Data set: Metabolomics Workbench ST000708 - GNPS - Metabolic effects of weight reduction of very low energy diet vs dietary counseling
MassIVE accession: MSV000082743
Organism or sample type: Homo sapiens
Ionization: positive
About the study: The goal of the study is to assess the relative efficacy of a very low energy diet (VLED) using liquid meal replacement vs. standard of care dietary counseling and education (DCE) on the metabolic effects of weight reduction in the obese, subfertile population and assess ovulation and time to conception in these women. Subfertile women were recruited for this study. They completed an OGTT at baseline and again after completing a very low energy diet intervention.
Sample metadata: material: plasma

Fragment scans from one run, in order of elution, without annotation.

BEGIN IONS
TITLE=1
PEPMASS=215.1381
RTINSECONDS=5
198.132 26
196.945 18
180.064 4
173.130 100
173.090 3
172.943 10
155.973 11
155.080 5
154.976 42
154.935 26
131.964 7
131.104 5
131.081 35
123.090 5
114.938 8
113.951 36
112.921 23
98.974 4
89.037 11
70.067 4
69.964 8
54.946 8
END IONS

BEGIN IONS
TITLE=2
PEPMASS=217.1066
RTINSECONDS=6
217.103 100
174.939 10
173.090 20
173.076 14
160.093 2
158.011 13
157.097 12
157.014 65
156.977 8
156.932 6
155.070 22
139.015 13
114.925 5
114.919 4
111.048 24
98.975 96
91.055 3
83.053 7
71.952 9
55.054 2
54.985 3
END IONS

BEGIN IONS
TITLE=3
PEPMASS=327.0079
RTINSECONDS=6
327.011 76
310.187 5
309.083 3
251.059 2
250.999 50
233.033 6
228.094 2
226.100 3
215.029 12
174.992 59
168.057 4
153.069 7
152.061 5
127.089 3
98.985 100
80.981 3
80.974 4
END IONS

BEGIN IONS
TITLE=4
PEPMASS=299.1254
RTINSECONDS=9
299.122 54
257.134 8
243.093 4
243.063 54
238.983 5
238.933 16
216.952 5
187.010 23
187.000 100
180.987 12
152.915 4
130.938 92
96.955 13
96.947 3
59.057 5
57.071 4
55.058 10
END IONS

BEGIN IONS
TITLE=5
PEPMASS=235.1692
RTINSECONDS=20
219.132 4
218.100 21
217.096 13
217.073 10
189.096 5
189.081 7
179.099 100
174.081 4
173.072 6
160.054 12
156.068 4
155.063 4
136.934 4
132.059 8
123.040 7
102.052 9
101.057 5
57.071 33
56.051 6
END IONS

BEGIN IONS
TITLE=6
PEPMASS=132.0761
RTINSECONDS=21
132.075 60
90.056 22
86.098 100
69.077 14
58.073 3
END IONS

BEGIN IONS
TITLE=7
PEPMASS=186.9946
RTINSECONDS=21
186.994 44
112.896 30
104.993 100
END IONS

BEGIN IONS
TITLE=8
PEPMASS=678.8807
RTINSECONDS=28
618.853 19
580.889 97
579.264 48
425.146 21
425.134 100
400.883 40
292.871 26
217.136 22
176.874 57
160.900 6
136.942 12
END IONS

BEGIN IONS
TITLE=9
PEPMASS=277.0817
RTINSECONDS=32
277.085 100
260.148 10
235.161 5
217.046 4
179.112 5
178.941 3
160.907 2
159.038 1
157.051 3
157.036 2
157.016 14
156.935 2
115.042 2
112.906 1
98.978 18
END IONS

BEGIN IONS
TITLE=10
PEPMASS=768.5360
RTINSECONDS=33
768.536 18
751.515 8
393.287 49
376.260 100
END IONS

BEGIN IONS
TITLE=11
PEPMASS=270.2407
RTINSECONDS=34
270.244 61
253.213 30
253.184 100
253.146 40
252.217 20
252.159 20
252.125 40
235.183 77
228.189 57
228.109 19
210.118 58
197.127 18
197.082 35
193.161 44
185.131 23
175.148 38
169.096 57
163.078 56
140.089 20
99.087 21
95.088 45
55.060 25
END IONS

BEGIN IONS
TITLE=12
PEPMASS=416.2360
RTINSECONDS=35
398.207 6
281.150 4
136.085 4
135.082 7
133.064 4
120.089 66
119.086 100
END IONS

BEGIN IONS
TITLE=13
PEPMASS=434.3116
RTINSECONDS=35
434.310 100
417.220 95
389.178 3
374.260 2
374.227 2
374.155 3
283.145 6
281.144 3
137.087 3
136.084 4
135.080 8
121.092 4
120.089 14
119.086 22
107.085 5
59.063 5
END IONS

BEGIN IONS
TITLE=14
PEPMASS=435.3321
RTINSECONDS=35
418.221 16
376.259 100
375.004 3
353.078 16
337.106 12
310.191 2
302.187 8
293.183 8
292.203 4
229.005 7
183.036 3
120.091 5
119.088 3
59.063 3
END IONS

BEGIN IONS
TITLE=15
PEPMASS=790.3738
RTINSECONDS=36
415.217 99
414.214 100
404.209 3
387.176 5
END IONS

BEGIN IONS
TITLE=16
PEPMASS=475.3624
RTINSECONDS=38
475.363 100
416.207 1
415.202 3
414.956 1
376.259 57
307.111 2
302.198 2
302.185 3
292.199 1
119.083 1
100.113 7
88.113 4
88.086 1
59.064 1
END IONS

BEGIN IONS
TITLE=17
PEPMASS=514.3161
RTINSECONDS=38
514.313 100
512.683 2
497.358 1
479.345 2
416.216 4
415.210 15
415.181 1
414.209 3
368.003 2
281.143 2
135.079 2
119.085 6
100.111 11
83.089 1
END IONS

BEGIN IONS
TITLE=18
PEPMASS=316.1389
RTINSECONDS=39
316.135 21
299.272 9
299.218 6
299.188 3
299.169 6
298.208 3
281.258 6
281.243 16
281.073 3
267.197 3
263.238 8
257.248 8
256.969 5
245.226 6
150.064 100
149.059 91
123.115 5
121.108 5
106.040 12
105.034 18
88.120 5
77.038 4
END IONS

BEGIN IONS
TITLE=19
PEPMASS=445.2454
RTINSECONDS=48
445.243 100
429.104 4
429.091 4
428.350 6
428.307 1
409.310 1
384.970 6
341.011 2
220.967 2
59.072 2
59.063 12
END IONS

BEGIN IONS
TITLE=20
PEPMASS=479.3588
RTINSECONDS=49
479.363 100
462.227 2
462.215 5
462.199 6
461.315 6
425.388 4
419.217 3
419.171 3
397.119 3
392.251 9
88.113 11
END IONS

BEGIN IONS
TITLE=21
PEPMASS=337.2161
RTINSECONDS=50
295.214 13
295.116 9
279.106 8
276.980 42
263.111 16
240.997 16
216.944 100
208.103 7
194.082 28
193.098 14
84.095 5
84.085 28
END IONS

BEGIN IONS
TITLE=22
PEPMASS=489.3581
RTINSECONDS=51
489.354 100
487.776 1
472.380 2
472.317 1
471.373 2
471.339 11
453.345 1
453.318 1
436.368 1
436.347 1
429.338 1
429.232 2
429.028 1
429.013 2
406.168 2
390.348 1
385.229 1
368.990 1
322.215 1
309.185 2
286.962 1
281.004 1
END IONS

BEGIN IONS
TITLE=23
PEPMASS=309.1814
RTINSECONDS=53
309.184 100
292.206 4
291.236 5
291.204 3
273.210 3
267.153 4
267.136 4
249.196 3
249.037 3
239.142 4
234.159 4
233.022 4
226.154 3
225.125 3
224.187 3
217.105 5
188.942 2
169.098 2
166.060 2
161.064 3
109.103 2
59.056 3
END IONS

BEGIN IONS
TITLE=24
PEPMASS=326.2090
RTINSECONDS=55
326.205 100
309.231 74
309.211 4
309.158 11
291.218 10
265.954 10
225.141 9
225.089 21
181.015 11
117.092 11
107.087 6
59.051 14
END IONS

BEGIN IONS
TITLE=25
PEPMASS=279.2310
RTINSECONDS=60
279.229 8
219.092 10
219.052 8
205.087 14
201.045 37
173.052 4
159.032 36
158.996 23
149.024 100
121.030 6
98.977 63
57.073 3
END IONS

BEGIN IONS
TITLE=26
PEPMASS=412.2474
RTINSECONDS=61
412.249 100
395.312 18
395.258 26
377.374 2
377.325 6
377.302 4
371.222 12
359.323 3
359.296 40
359.265 6
352.218 2
251.163 2
239.065 5
194.097 4
100.113 46
83.093 2
83.084 3
55.061 5
END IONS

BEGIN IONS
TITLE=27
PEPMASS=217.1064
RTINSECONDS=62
200.095 50
173.087 5
157.016 29
155.075 24
147.082 5
100.073 4
98.977 100
74.933 27
55.061 12
54.991 12
END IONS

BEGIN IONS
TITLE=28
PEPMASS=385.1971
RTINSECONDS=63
385.202 100
368.287 4
325.211 4
325.163 22
283.163 14
265.170 10
265.146 87
256.260 7
END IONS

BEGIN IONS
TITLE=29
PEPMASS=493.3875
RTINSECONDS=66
493.382 100
476.329 3
476.304 12
475.386 19
475.365 11
457.370 24
439.355 8
433.375 2
433.365 4
433.266 6
433.161 12
429.385 10
420.245 6
415.349 4
389.283 3
364.173 8
363.173 9
335.131 4
308.134 4
307.126 5
251.045 6
189.164 3
END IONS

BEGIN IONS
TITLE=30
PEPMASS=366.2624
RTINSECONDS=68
349.268 14
348.291 9
331.259 5
283.133 2
282.175 4
279.094 10
279.078 4
265.143 6
264.151 2
223.107 9
181.083 3
88.114 100
88.087 4
END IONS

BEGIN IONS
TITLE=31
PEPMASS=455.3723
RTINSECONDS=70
437.343 45
419.358 100
419.308 11
401.346 87
401.329 33
395.344 43
391.366 86
377.344 32
335.214 20
305.239 19
149.133 40
END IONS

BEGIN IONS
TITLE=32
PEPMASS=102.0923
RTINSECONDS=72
102.093 71
60.083 7
60.048 100
END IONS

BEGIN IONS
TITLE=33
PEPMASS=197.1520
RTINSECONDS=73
197.154 72
155.974 9
155.115 18
155.102 4
155.078 100
152.924 9
141.092 55
141.062 8
114.953 11
113.948 4
113.035 79
96.043 14
70.962 9
57.071 8
END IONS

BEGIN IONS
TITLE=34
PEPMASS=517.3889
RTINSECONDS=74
517.386 100
515.748 6
499.412 4
499.366 16
458.270 5
458.235 39
457.240 19
417.296 1
403.280 3
387.326 1
356.232 4
146.981 3
105.111 2
104.108 3
END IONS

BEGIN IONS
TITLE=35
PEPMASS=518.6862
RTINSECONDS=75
500.391 60
496.766 15
455.205 14
455.178 100
281.236 45
184.072 36
END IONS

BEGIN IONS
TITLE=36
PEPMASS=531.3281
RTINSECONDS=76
531.329 100
520.346 8
520.330 13
513.344 6
502.328 2
488.260 5
486.291 9
390.267 3
354.222 3
337.283 4
318.268 4
300.968 5
282.242 2
281.248 6
263.233 3
253.146 3
184.065 9
181.045 2
104.112 2
104.104 2
67.056 1
END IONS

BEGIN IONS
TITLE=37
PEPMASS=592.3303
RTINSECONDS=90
592.338 100
575.445 2
574.459 1
574.365 2
574.259 1
557.469 3
557.447 4
556.440 1
534.306 10
533.266 37
532.337 2
532.300 2
518.319 7
491.367 1
475.219 1
459.251 4
446.298 1
409.278 1
279.233 3
277.224 3
146.981 1
104.108 3
END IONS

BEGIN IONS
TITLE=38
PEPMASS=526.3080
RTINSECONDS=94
518.323 100
491.414 25
485.309 37
485.283 31
483.262 56
483.235 39
478.283 56
475.235 35
467.266 31
466.139 71
465.252 18
465.233 12
459.264 24
385.278 28
335.305 10
313.284 42
295.228 19
203.006 24
186.077 19
184.079 12
104.116 19
104.106 45
END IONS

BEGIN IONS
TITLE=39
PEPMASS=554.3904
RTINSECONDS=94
554.391 13
496.342 100
478.329 7
184.074 12
104.108 3
END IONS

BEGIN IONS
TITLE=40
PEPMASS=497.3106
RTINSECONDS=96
495.763 6
479.334 58
420.261 3
314.278 6
313.273 2
258.110 3
185.076 32
184.073 100
166.062 2
125.000 8
105.111 7
104.108 21
86.098 4
END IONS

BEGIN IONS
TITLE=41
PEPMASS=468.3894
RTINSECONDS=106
451.394 10
451.368 100
433.414 12
433.384 20
433.348 16
433.325 12
415.365 36
415.332 12
405.380 12
405.364 4
397.364 8
391.359 16
327.295 14
327.277 7
319.206 4
288.270 7
283.178 17
283.163 10
177.112 8
175.016 10
133.090 14
END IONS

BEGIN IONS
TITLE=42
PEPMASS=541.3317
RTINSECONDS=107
541.327 100
524.440 5
524.345 2
523.436 14
511.830 2
506.443 2
506.424 3
505.422 14
504.362 3
504.341 6
504.294 2
488.420 2
481.231 3
457.208 2
457.187 4
377.233 2
339.289 3
317.276 2
219.174 3
184.072 4
162.952 2
104.109 8
END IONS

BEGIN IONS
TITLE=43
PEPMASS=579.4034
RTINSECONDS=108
579.401 100
577.592 1
577.476 1
561.496 3
561.405 1
561.382 1
561.156 1
549.160 3
525.478 1
519.336 3
519.249 1
519.161 1
515.419 1
458.215 1
458.195 1
439.748 6
388.194 1
355.222 15
337.226 1
337.207 2
337.190 1
184.071 1
END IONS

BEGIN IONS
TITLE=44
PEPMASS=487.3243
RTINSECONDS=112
451.380 87
443.317 65
434.374 100
263.136 22
245.182 11
149.132 8
139.109 24
END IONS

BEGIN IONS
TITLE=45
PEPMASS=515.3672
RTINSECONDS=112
515.373 100
462.401 2
459.153 3
456.303 5
456.280 9
411.121 3
327.291 5
321.237 2
303.223 3
301.223 2
291.185 4
273.196 1
273.170 2
265.175 7
247.163 7
237.140 4
235.130 7
59.061 2
END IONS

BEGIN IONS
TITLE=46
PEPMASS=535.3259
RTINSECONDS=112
535.333 100
518.296 3
518.261 15
517.381 6
505.801 3
504.344 7
504.260 3
499.372 3
477.198 13
476.274 10
476.238 2
475.283 11
419.255 3
397.151 3
363.169 6
330.301 2
319.202 4
295.211 2
277.212 2
240.093 6
104.109 4
86.097 4
END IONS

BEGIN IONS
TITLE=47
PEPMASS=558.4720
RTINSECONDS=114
558.464 100
541.446 32
540.441 5
540.323 14
532.344 5
523.435 63
505.427 78
487.424 7
473.260 6
469.408 5
417.301 7
317.270 50
299.258 21
281.248 90
263.237 22
261.205 11
245.228 10
225.185 12
207.176 7
189.165 7
111.116 5
104.108 5
END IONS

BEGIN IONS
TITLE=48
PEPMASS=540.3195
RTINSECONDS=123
532.348 9
523.488 3
523.437 84
505.423 100
487.448 3
487.414 39
480.296 4
480.202 3
480.174 4
480.148 5
469.410 19
459.417 14
445.405 4
391.386 4
373.323 5
371.303 3
347.286 3
281.248 3
279.225 4
223.169 4
203.005 3
104.111 6
END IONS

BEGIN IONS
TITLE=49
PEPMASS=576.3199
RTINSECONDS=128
576.323 100
574.505 3
559.471 2
558.492 2
558.467 15
541.473 2
540.442 2
535.349 2
523.448 3
516.334 2
516.211 2
462.379 2
462.362 3
461.359 2
456.162 7
453.199 3
412.177 5
411.198 3
411.166 2
390.354 3
319.211 2
88.113 27
END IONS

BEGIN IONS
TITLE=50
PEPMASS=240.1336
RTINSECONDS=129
240.136 100
223.147 3
223.095 2
198.166 2
198.150 5
198.127 2
198.117 8
198.088 17
181.128 3
177.044 7
170.104 4
157.977 4
156.080 4
149.027 12
138.968 5
127.108 2
127.085 62
97.039 3
85.089 3
85.040 38
84.086 2
58.072 2
END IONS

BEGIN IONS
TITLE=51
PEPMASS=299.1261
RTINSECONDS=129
299.126 33
281.255 28
281.062 7
267.231 7
243.076 6
243.062 43
187.002 100
156.098 9
153.009 5
137.137 12
130.938 84
109.102 3
96.950 21
95.081 6
57.071 4
55.055 5
END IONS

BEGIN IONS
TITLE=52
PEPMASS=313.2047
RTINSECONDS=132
313.206 3
296.146 2
295.285 2
295.220 13
295.194 100
239.067 5
221.183 2
205.087 22
149.024 76
121.047 3
95.090 2
91.056 66
END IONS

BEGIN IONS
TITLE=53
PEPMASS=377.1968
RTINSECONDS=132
377.200 100
336.221 2
335.212 2
319.188 3
317.188 9
313.180 3
295.198 73
294.250 3
256.966 41
98.978 2
END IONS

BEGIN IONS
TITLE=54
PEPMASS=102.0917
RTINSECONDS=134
102.094 62
60.084 6
60.048 100
END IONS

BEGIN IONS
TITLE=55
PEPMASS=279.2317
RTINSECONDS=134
279.231 44
261.225 3
219.105 3
219.088 9
219.053 5
205.085 10
201.045 47
196.106 2
177.036 3
173.050 8
171.032 2
159.033 41
158.997 25
149.137 3
149.023 100
121.025 3
98.977 68
95.086 3
81.074 5
77.039 2
67.058 3
65.038 2
END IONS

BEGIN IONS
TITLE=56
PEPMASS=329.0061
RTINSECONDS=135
329.005 83
253.018 4
252.996 32
250.996 18
183.075 4
176.987 22
174.991 32
98.985 100
80.975 7
END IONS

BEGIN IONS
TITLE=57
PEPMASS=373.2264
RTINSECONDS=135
357.062 20
356.304 12
356.286 17
356.107 12
338.286 14
338.274 17
332.187 11
313.216 11
295.194 100
284.261 8
271.945 4
264.236 42
263.243 2
263.232 5
246.229 12
245.232 7
180.181 2
147.119 4
98.974 3
81.070 10
END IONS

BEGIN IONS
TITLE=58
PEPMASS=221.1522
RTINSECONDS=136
221.155 100
203.083 11
179.091 21
175.149 16
165.094 5
161.095 37
161.007 15
153.094 5
143.066 56
143.034 28
137.061 9
101.008 29
100.974 24
83.006 4
82.997 4
81.072 7
END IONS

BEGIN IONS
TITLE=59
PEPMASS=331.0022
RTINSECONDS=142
314.238 7
314.138 7
255.001 22
252.996 54
240.075 6
176.990 41
174.993 23
150.030 26
149.022 23
98.984 100
92.057 6
91.055 38
80.979 7
END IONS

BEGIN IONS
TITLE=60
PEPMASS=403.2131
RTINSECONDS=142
403.219 100
386.320 3
385.313 3
362.240 13
361.200 5
343.198 9
321.209 45
139.079 2
END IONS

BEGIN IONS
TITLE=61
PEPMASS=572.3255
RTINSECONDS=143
572.322 100
562.335 5
555.466 3
554.866 5
554.847 8
554.341 86
546.397 5
546.364 29
546.333 10
537.424 5
513.301 14
513.280 6
512.302 3
501.469 12
487.393 6
487.271 39
367.301 3
341.303 4
262.086 8
203.007 8
146.983 3
104.105 23
END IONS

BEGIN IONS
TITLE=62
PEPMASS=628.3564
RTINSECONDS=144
628.352 87
611.490 5
611.460 7
598.281 4
593.465 8
568.362 5
568.338 7
546.354 100
487.289 32
465.263 10
465.239 16
458.305 3
362.094 8
346.026 6
203.005 3
105.111 4
104.107 19
END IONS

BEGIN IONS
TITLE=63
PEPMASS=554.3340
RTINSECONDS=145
554.333 100
537.462 33
537.188 80
524.356 5
506.362 5
494.171 58
433.158 47
377.091 14
341.298 9
321.032 17
223.068 11
203.015 7
104.104 18
59.064 6
END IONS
